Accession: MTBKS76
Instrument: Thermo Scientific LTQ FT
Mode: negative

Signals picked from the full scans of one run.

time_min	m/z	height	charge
25.35	858.321	1.8e3	-
25.39	594.279	2.5e3	-
25.39	640.264	1.9e3	-
25.43	777.167	1.8e3	1
25.47	794.821	6.0e3	2
25.47	509.225	5.0e3	1
25.47	855.185	3.5e3	1
25.47	847.811	2.9e3	2
25.47	755.812	2.8e3	-
25.47	714.821	2.8e3	2
25.52	506.168	2.7e3	-
25.52	325.097	2.1e3	-
25.52	809.179	2.0e3	-
25.56	295.046	2.6e3	-
25.60	335.078	5.0e3	-
25.68	1312.587	3.9e3	1
25.73	162.954	3.9e3	-
25.73	794.821	3.4e3	2
25.73	1383.599	2.0e3	1
25.73	714.821	1.8e3	-
25.77	679.800	1.0e4	2
25.77	567.211	2.1e3	-
25.77	847.810	2.1e3	-
25.86	577.252	1.9e4	1
25.86	645.240	2.7e3	-
25.91	335.118	2.5e3	-
25.91	593.211	2.4e3	-
25.95	1321.658	2.4e3	-
26.07	541.205	1.8e3	-
26.11	264.968	1.8e4	-
26.11	777.167	1.7e4	1
26.11	961.162	1.4e4	1
26.11	809.179	1.1e4	1
26.11	1029.150	4.0e3	-
26.11	871.150	3.2e3	-
26.11	821.118	2.7e3	-
26.11	845.158	2.6e3	-
26.11	739.176	2.0e3	-
26.11	867.299	1.9e3	-
26.14	849.117	3.1e3	-
